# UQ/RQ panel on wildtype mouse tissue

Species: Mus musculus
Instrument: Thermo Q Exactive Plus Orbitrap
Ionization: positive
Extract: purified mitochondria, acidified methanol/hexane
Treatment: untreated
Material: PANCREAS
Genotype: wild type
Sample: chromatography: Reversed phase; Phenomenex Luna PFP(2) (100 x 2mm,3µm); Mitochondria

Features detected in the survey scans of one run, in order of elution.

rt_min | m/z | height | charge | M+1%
4.83 | 795.610 | 3.0e4 | - | -
4.83 | 738.658 | 2.8e4 | - | -
4.83 | 919.702 | 2.8e4 | - | -
4.83 | 986.757 | 2.7e4 | - | -
4.83 | 807.722 | 2.7e4 | - | -
4.83 | 883.733 | 2.5e4 | - | -
4.83 | 765.700 | 2.5e4 | - | -
4.83 | 939.753 | 2.5e4 | - | -
4.83 | 864.621 | 2.4e4 | - | -
4.83 | 959.737 | 2.4e4 | - | -
4.83 | 765.527 | 2.2e4 | - | -
4.84 | 806.730 | 5.2e4 | - | -
4.84 | 858.666 | 5.2e4 | - | -
4.84 | 705.512 | 4.4e4 | - | -
4.84 | 698.607 | 4.3e4 | - | -
4.84 | 872.692 | 4.1e4 | - | -
4.84 | 704.523 | 4.1e4 | - | -
4.84 | 696.637 | 3.4e4 | - | -
4.84 | 822.745 | 2.9e4 | - | -
4.84 | 740.642 | 2.8e4 | - | -
4.84 | 682.618 | 2.7e4 | - | -
4.84 | 864.760 | 2.7e4 | - | -
4.84 | 690.523 | 2.6e4 | - | -
4.84 | 693.658 | 2.6e4 | - | -
4.85 | 848.749 | 4.9e4 | 1 | 60
4.85 | 621.434 | 4.7e4 | - | -
4.85 | 632.631 | 3.5e4 | 1 | 47
4.85 | 714.484 | 3.4e4 | - | -
4.85 | 877.627 | 3.3e4 | - | -
4.85 | 911.723 | 3.2e4 | - | -
4.85 | 849.742 | 3.1e4 | - | -
4.85 | 641.590 | 2.9e4 | - | -
4.85 | 625.612 | 2.3e4 | - | -
4.86 | 769.573 | 6.2e4 | - | -
4.86 | 928.726 | 5.9e4 | - | -
4.86 | 600.470 | 4.6e4 | - | -
4.86 | 640.595 | 4.0e4 | - | -
4.86 | 733.549 | 3.7e4 | - | -
4.86 | 893.695 | 3.5e4 | 1 | 42
4.86 | 713.627 | 3.1e4 | - | -
4.86 | 759.574 | 2.8e4 | - | -
4.86 | 645.490 | 2.6e4 | - | -
4.86 | 812.685 | 2.5e4 | - | -
4.86 | 712.491 | 2.4e4 | - | -
4.86 | 773.579 | 2.2e4 | - | -
4.87 | 728.609 | 4.8e4 | - | -
4.87 | 664.640 | 4.8e4 | - | -
4.87 | 847.618 | 4.7e4 | - | -
4.87 | 734.561 | 4.5e4 | - | -
4.87 | 726.461 | 4.4e4 | - | -
4.87 | 770.601 | 4.1e4 | - | -
4.87 | 844.655 | 4.0e4 | - | -
4.87 | 653.507 | 3.2e4 | 1 | 58
4.87 | 892.673 | 2.6e4 | - | -
4.87 | 780.556 | 2.2e4 | - | -
4.88 | 730.675 | 5.0e4 | 1 | 51
4.88 | 848.611 | 2.9e4 | - | -
4.88 | 935.728 | 2.5e4 | - | -
4.88 | 870.706 | 2.5e4 | - | -
4.89 | 811.611 | 5.9e4 | - | -
4.89 | 792.589 | 5.0e4 | - | -
4.89 | 660.491 | 3.2e4 | - | -
4.89 | 601.466 | 3.0e4 | - | -
4.90 | 837.561 | 2.8e4 | - | -
4.90 | 632.471 | 2.6e4 | - | -
4.90 | 746.558 | 2.5e4 | - | -
4.90 | 917.707 | 2.3e4 | - | -
4.91 | 621.449 | 4.1e4 | - | -
4.91 | 794.604 | 3.4e4 | - | -
4.91 | 606.584 | 2.8e4 | - | -
4.91 | 785.570 | 2.6e4 | - | -
4.92 | 716.542 | 3.3e4 | - | -
4.92 | 605.414 | 2.1e4 | - | -
4.93 | 712.614 | 3.0e4 | - | -
4.94 | 986.781 | 7.9e4 | 1 | 67
4.94 | 631.458 | 4.0e4 | - | -
4.94 | 792.573 | 3.7e4 | - | -
4.94 | 837.550 | 2.7e4 | - | -
4.95 | 686.641 | 6.5e4 | - | -
4.95 | 941.741 | 3.8e4 | - | -
4.96 | 687.627 | 3.1e4 | - | -
4.96 | 717.550 | 3.1e4 | - | -
4.96 | 733.558 | 2.5e4 | - | -
4.96 | 940.753 | 2.4e4 | - | -
4.97 | 912.712 | 7.3e4 | 1 | 68
4.97 | 927.746 | 2.6e4 | - | -
4.98 | 718.663 | 4.9e4 | 1 | 62
4.99 | 930.726 | 7.4e4 | 1 | 63
4.99 | 709.384 | 4.7e4 | 1 | 47
4.99 | 664.654 | 4.3e4 | 1 | 46
4.99 | 843.708 | 3.1e4 | - | -
4.99 | 888.661 | 2.9e4 | - | -
4.99 | 883.719 | 2.6e4 | - | -
4.99 | 653.508 | 2.5e4 | 1 | 48
4.99 | 716.421 | 2.4e4 | - | -
4.99 | 694.648 | 2.2e4 | - | -
4.99 | 753.655 | 2.2e4 | - | -
5.00 | 831.581 | 6.0e4 | 1 | 71
5.00 | 900.741 | 4.8e4 | - | -
5.00 | 692.661 | 4.6e4 | - | -
5.00 | 726.624 | 4.2e4 | - | -
5.00 | 678.636 | 3.7e4 | 1 | 56
5.00 | 731.585 | 3.4e4 | - | -
5.00 | 776.707 | 3.4e4 | 1 | 47
5.00 | 706.665 | 3.3e4 | 1 | 67
5.00 | 842.695 | 3.0e4 | - | -
5.00 | 661.497 | 2.6e4 | 1 | 54
5.00 | 809.595 | 2.6e4 | - | -
5.00 | 783.677 | 2.5e4 | - | -
5.00 | 898.760 | 2.3e4 | - | -
5.00 | 738.670 | 2.2e4 | - | -
5.01 | 790.603 | 4.5e4 | - | -
5.01 | 736.685 | 4.5e4 | 1 | 46
5.01 | 692.653 | 4.4e4 | - | -
5.01 | 878.777 | 3.3e4 | - | -
5.01 | 655.488 | 3.1e4 | - | -
5.01 | 910.714 | 2.3e4 | - | -
5.01 | 610.391 | 2.3e4 | - | -
5.01 | 797.136 | 2.3e4 | - | -
5.01 | 677.475 | 2.2e4 | - | -
5.02 | 902.691 | 3.3e4 | 1 | 64
5.02 | 778.721 | 2.7e4 | - | -
5.02 | 899.758 | 2.2e4 | - | -
5.03 | 751.549 | 7.7e4 | - | -
5.03 | 772.627 | 7.1e4 | - | -
5.03 | 800.478 | 5.5e4 | - | -
5.03 | 796.538 | 4.4e4 | - | -
5.03 | 764.720 | 4.0e4 | 1 | 53
5.03 | 774.593 | 3.1e4 | - | -
5.03 | 886.720 | 2.9e4 | - | -
5.03 | 611.350 | 2.8e4 | - | -
5.03 | 933.682 | 2.7e4 | - | -
5.03 | 946.724 | 2.3e4 | - | -
5.03 | 906.821 | 2.1e4 | - | -
5.04 | 642.604 | 6.8e4 | 1 | 49
5.04 | 693.684 | 6.7e4 | 1 | 45
5.04 | 648.855 | 6.2e4 | 1 | 46
5.04 | 799.485 | 6.0e4 | - | -
5.04 | 801.474 | 5.7e4 | 1 | 60
5.04 | 771.619 | 5.2e4 | - | -
5.04 | 673.631 | 4.2e4 | - | -
5.04 | 942.733 | 3.9e4 | - | -
5.04 | 777.579 | 3.6e4 | - | -
5.04 | 735.698 | 3.2e4 | - | -
5.04 | 734.701 | 2.8e4 | - | -
5.04 | 826.151 | 2.7e4 | - | -
5.04 | 822.749 | 2.6e4 | - | -
5.04 | 911.728 | 2.6e4 | - | -
5.04 | 840.568 | 2.4e4 | - | -
5.04 | 621.544 | 2.3e4 | - | -
5.04 | 821.739 | 2.2e4 | - | -
5.05 | 648.404 | 6.3e4 | - | -
5.05 | 745.601 | 4.8e4 | - | -
5.05 | 900.752 | 4.6e4 | - | -
5.05 | 943.731 | 4.2e4 | - | -
5.05 | 825.661 | 4.1e4 | - | -
5.05 | 704.526 | 4.0e4 | - | -
5.05 | 835.579 | 4.0e4 | - | -
5.05 | 630.402 | 3.7e4 | - | -
5.05 | 806.752 | 3.5e4 | - | -
5.05 | 798.489 | 3.2e4 | - | -
5.05 | 708.661 | 3.2e4 | - | -
5.05 | 654.640 | 3.1e4 | - | -
5.05 | 600.617 | 3.1e4 | - | -
5.05 | 834.753 | 2.9e4 | 1 | 64
5.05 | 822.736 | 2.9e4 | 1 | 53
5.05 | 656.525 | 2.7e4 | - | -
5.05 | 818.454 | 2.6e4 | - | -
5.05 | 748.680 | 2.3e4 | - | -
5.05 | 909.706 | 2.1e4 | - | -
5.06 | 766.664 | 7.1e4 | 1 | 60
5.06 | 740.645 | 5.6e4 | 1 | 60
5.06 | 774.447 | 4.7e4 | 1 | 59
5.06 | 705.541 | 3.5e4 | - | -
5.06 | 856.687 | 3.5e4 | 1 | 84
5.06 | 902.680 | 3.4e4 | - | -
5.06 | 855.177 | 3.1e4 | - | -
5.06 | 776.578 | 3.1e4 | - | -
5.06 | 834.224 | 2.9e4 | 1 | 73
5.06 | 926.771 | 2.6e4 | - | -
5.06 | 861.472 | 2.5e4 | - | -
5.06 | 862.771 | 2.1e4 | - | -
5.06 | 602.584 | 2.1e4 | - | -
5.07 | 944.740 | 7.0e4 | 1 | 67
5.07 | 810.571 | 5.8e4 | - | -
5.07 | 811.611 | 4.7e4 | - | -
5.07 | 870.729 | 3.9e4 | 1 | 72
5.07 | 769.540 | 3.6e4 | - | -
5.07 | 748.545 | 3.6e4 | - | -
5.07 | 767.533 | 3.4e4 | - | -
5.07 | 907.631 | 3.2e4 | 1 | 50
5.07 | 746.574 | 3.2e4 | - | -
5.07 | 946.711 | 3.0e4 | - | -
5.07 | 750.697 | 2.7e4 | - | -
5.07 | 854.703 | 2.6e4 | - | -
5.07 | 855.708 | 2.4e4 | - | -
5.09 | 732.674 | 4.0e4 | 1 | 63
5.09 | 744.515 | 3.6e4 | - | -
5.09 | 884.712 | 3.1e4 | - | -
5.09 | 870.701 | 3.1e4 | - | -
5.09 | 601.460 | 2.4e4 | 1 | 56
5.10 | 715.511 | 3.6e4 | - | -
5.10 | 992.733 | 3.2e4 | - | -
5.11 | 814.660 | 6.0e4 | - | -
5.11 | 883.702 | 4.6e4 | 2 | 59
5.11 | 915.730 | 3.1e4 | - | -
5.11 | 714.514 | 2.8e4 | - | -
5.11 | 724.534 | 2.7e4 | - | -
5.11 | 780.709 | 2.4e4 | - | -
5.11 | 808.736 | 2.4e4 | - | -
5.11 | 820.596 | 2.2e4 | - | -
5.11 | 795.638 | 2.2e4 | - | -
5.12 | 991.741 | 6.9e4 | 1 | 54
5.12 | 686.529 | 6.5e4 | 1 | 70
5.12 | 716.533 | 4.4e4 | - | -
5.12 | 793.585 | 3.6e4 | - | -
5.12 | 818.621 | 3.1e4 | - | -
5.12 | 775.587 | 2.7e4 | - | -
5.12 | 885.730 | 2.5e4 | - | -
5.12 | 689.533 | 2.5e4 | - | -
5.12 | 848.781 | 2.2e4 | - | -
5.13 | 770.661 | 4.4e4 | - | -
5.13 | 771.661 | 4.0e4 | - | -
5.13 | 738.519 | 3.8e4 | - | -
5.14 | 838.612 | 6.4e4 | 1 | 72
5.14 | 896.726 | 3.1e4 | - | -
5.14 | 920.681 | 2.6e4 | - | -
5.14 | 860.663 | 2.6e4 | - | -
5.14 | 820.762 | 2.3e4 | - | -
5.15 | 752.513 | 6.7e4 | - | -
5.15 | 917.698 | 3.7e4 | - | -
5.15 | 913.730 | 3.5e4 | - | -
5.15 | 743.643 | 2.5e4 | - | -
5.15 | 886.729 | 2.4e4 | 1 | 57
5.15 | 700.562 | 2.3e4 | - | -
5.15 | 764.511 | 2.1e4 | - | -
5.16 | 668.628 | 5.7e4 | - | -
5.16 | 792.566 | 3.8e4 | - | -
5.16 | 687.398 | 3.3e4 | - | -
5.16 | 893.702 | 2.9e4 | - | -
5.16 | 919.711 | 2.6e4 | - | -
5.16 | 841.704 | 2.5e4 | - | -
5.16 | 678.676 | 2.5e4 | 1 | 47
5.16 | 913.217 | 2.5e4 | - | -
5.16 | 922.686 | 2.1e4 | - | -
5.17 | 672.527 | 4.7e4 | - | -
5.17 | 928.738 | 4.5e4 | 1 | 68
5.17 | 641.586 | 3.0e4 | - | -
5.17 | 921.707 | 2.3e4 | - | -
5.18 | 749.548 | 5.2e4 | - | -
5.18 | 614.471 | 4.8e4 | - | -
5.18 | 688.643 | 4.3e4 | 1 | 64
5.18 | 916.695 | 4.2e4 | - | -
5.18 | 868.677 | 3.6e4 | - | -
5.18 | 941.740 | 3.2e4 | 2 | 61
5.18 | 669.537 | 2.4e4 | - | -
5.19 | 727.565 | 7.9e4 | - | -
5.19 | 630.464 | 4.3e4 | - | -
5.19 | 895.718 | 3.8e4 | - | -
5.19 | 669.416 | 3.0e4 | - | -
5.19 | 755.677 | 2.6e4 | - | -
5.19 | 643.606 | 2.4e4 | - | -
5.19 | 815.653 | 2.4e4 | - | -
5.19 | 880.611 | 2.2e4 | - | -
5.20 | 958.756 | 7.6e4 | 1 | 59
5.20 | 881.655 | 3.3e4 | - | -
5.20 | 669.643 | 2.5e4 | - | -
5.20 | 964.710 | 2.5e4 | - | -
5.20 | 748.701 | 2.2e4 | 1 | 57
5.22 | 684.638 | 4.3e4 | - | -
5.22 | 853.619 | 3.0e4 | - | -
5.24 | 970.755 | 4.6e4 | 1 | 66
5.24 | 750.521 | 3.8e4 | - | -
5.24 | 679.481 | 3.5e4 | - | -
5.24 | 740.539 | 3.5e4 | - | -
5.24 | 713.646 | 3.0e4 | - | -
5.24 | 912.739 | 2.8e4 | 1 | 62
5.24 | 719.537 | 2.4e4 | - | -
5.24 | 879.609 | 2.2e4 | - | -
5.25 | 600.615 | 2.8e4 | - | -
5.25 | 754.663 | 2.5e4 | - | -
5.25 | 685.635 | 2.5e4 | - | -
5.25 | 719.545 | 2.5e4 | - | -
5.25 | 871.720 | 2.4e4 | - | -
5.26 | 970.764 | 4.1e4 | 2 | 61
5.27 | 930.725 | 2.5e4 | - | -
5.27 | 848.783 | 2.4e4 | - | -
5.27 | 911.734 | 2.2e4 | - | -
5.27 | 729.532 | 2.1e4 | - | -
5.28 | 768.677 | 3.6e4 | - | -
5.28 | 773.620 | 3.4e4 | - | -
5.28 | 794.709 | 3.2e4 | - | -
5.28 | 769.682 | 2.8e4 | - | -
5.28 | 945.735 | 2.4e4 | - | -
5.28 | 702.411 | 2.2e4 | - | -
5.29 | 972.767 | 4.6e4 | 1 | 62
5.29 | 702.660 | 2.4e4 | - | -
5.29 | 837.570 | 2.3e4 | - | -
5.29 | 731.507 | 2.2e4 | - | -
5.29 | 713.640 | 2.2e4 | 1 | 57
5.30 | 629.475 | 2.6e4 | - | -
5.31 | 655.600 | 4.8e4 | 1 | 39
5.31 | 867.653 | 4.8e4 | - | -
5.31 | 790.613 | 4.2e4 | - | -
5.31 | 732.540 | 3.3e4 | - | -
5.31 | 710.496 | 2.2e4 | - | -
5.32 | 631.554 | 7.9e4 | - | -
5.32 | 895.701 | 5.9e4 | - | -
5.32 | 811.586 | 3.2e4 | - | -
5.32 | 799.650 | 2.9e4 | - | -
5.32 | 945.753 | 2.8e4 | - | -
5.32 | 920.684 | 2.1e4 | - | -
5.32 | 750.733 | 2.1e4 | - | -
5.33 | 635.466 | 3.4e4 | - | -
5.33 | 723.506 | 3.2e4 | - | -
5.33 | 942.781 | 2.5e4 | - | -
5.33 | 751.522 | 2.5e4 | - | -
5.33 | 819.615 | 2.2e4 | - | -
5.34 | 680.659 | 5.5e4 | 1 | 49
5.35 | 949.697 | 2.5e4 | - | -
5.35 | 837.560 | 2.2e4 | - | -
5.36 | 750.718 | 2.5e4 | - | -
5.36 | 640.659 | 2.4e4 | - | -
5.36 | 720.695 | 2.3e4 | 1 | 61
5.37 | 698.647 | 6.0e4 | - | -
5.37 | 894.699 | 2.4e4 | - | -
5.37 | 778.596 | 2.1e4 | - | -
5.38 | 644.496 | 5.5e4 | - | -
5.38 | 738.505 | 3.1e4 | 1 | 60
5.38 | 687.398 | 2.9e4 | - | -
5.38 | 660.661 | 2.5e4 | - | -
5.39 | 814.654 | 4.0e4 | - | -
5.39 | 835.575 | 3.3e4 | - | -
5.39 | 792.564 | 2.9e4 | - | -
5.40 | 796.650 | 6.7e4 | - | -
5.40 | 729.560 | 5.4e4 | - | -
5.40 | 811.601 | 5.0e4 | - | -
5.40 | 812.638 | 3.7e4 | - | -
5.40 | 643.492 | 3.6e4 | - | -
5.40 | 614.484 | 3.6e4 | - | -
5.40 | 611.613 | 3.4e4 | - | -
5.40 | 734.567 | 3.1e4 | - | -
5.40 | 669.424 | 2.7e4 | - | -
5.40 | 731.588 | 2.7e4 | - | -
5.40 | 774.591 | 2.6e4 | - | -
5.40 | 759.566 | 2.5e4 | - | -
5.40 | 649.440 | 2.4e4 | - | -
5.40 | 843.715 | 2.2e4 | - | -
5.41 | 726.593 | 7.9e4 | 1 | 49
5.41 | 730.570 | 7.3e4 | - | -
5.41 | 679.464 | 5.0e4 | - | -
5.41 | 952.714 | 4.9e4 | 1 | 65
5.41 | 816.610 | 3.9e4 | - | -
5.41 | 808.740 | 2.2e4 | - | -
5.42 | 895.719 | 6.4e4 | 1 | 82
5.42 | 695.442 | 5.0e4 | 1 | 45
5.42 | 921.727 | 3.5e4 | 1 | 70
5.42 | 785.579 | 3.5e4 | - | -
5.42 | 869.724 | 3.2e4 | - | -
5.42 | 917.684 | 3.0e4 | - | -
5.42 | 704.516 | 2.8e4 | - | -
5.42 | 890.798 | 2.6e4 | - | -
5.42 | 747.531 | 2.5e4 | - | -
5.42 | 934.879 | 2.1e4 | - | -
5.43 | 775.572 | 3.1e4 | - | -
5.43 | 754.558 | 3.0e4 | 1 | 33
5.43 | 855.750 | 2.7e4 | - | -
5.43 | 623.379 | 2.6e4 | - | -
5.43 | 978.716 | 2.5e4 | - | -
5.43 | 710.504 | 2.4e4 | - | -
5.43 | 650.872 | 2.4e4 | - | -
5.43 | 673.525 | 2.3e4 | - | -
5.43 | 632.416 | 2.1e4 | - | -
5.44 | 744.538 | 7.6e4 | 1 | 53
5.44 | 743.536 | 7.4e4 | - | -
5.44 | 742.540 | 5.9e4 | - | -
5.44 | 986.797 | 4.6e4 | 1 | 60
5.44 | 910.698 | 4.0e4 | 1 | 54
5.44 | 716.553 | 3.8e4 | - | -
5.44 | 748.550 | 3.4e4 | - | -
5.44 | 776.575 | 3.2e4 | - | -
5.44 | 987.784 | 3.0e4 | - | -
5.44 | 650.419 | 2.8e4 | 1 | 58
5.44 | 767.525 | 2.7e4 | - | -
5.44 | 913.755 | 2.3e4 | 1 | 72
5.45 | 801.488 | 4.2e4 | - | -
5.45 | 732.567 | 3.5e4 | - | -
5.45 | 695.706 | 2.5e4 | - | -
5.45 | 902.665 | 2.4e4 | - | -
5.45 | 800.493 | 2.4e4 | - | -
5.47 | 796.522 | 3.9e4 | - | -
5.47 | 802.485 | 3.8e4 | 1 | 79
5.47 | 835.570 | 2.7e4 | - | -
5.47 | 797.540 | 2.3e4 | - | -
5.48 | 897.724 | 4.7e4 | - | -
5.48 | 621.444 | 4.6e4 | - | -
5.48 | 791.543 | 2.5e4 | - | -
5.48 | 751.522 | 2.4e4 | - | -
5.50 | 744.674 | 3.4e4 | - | -
5.50 | 828.702 | 2.7e4 | 1 | 64
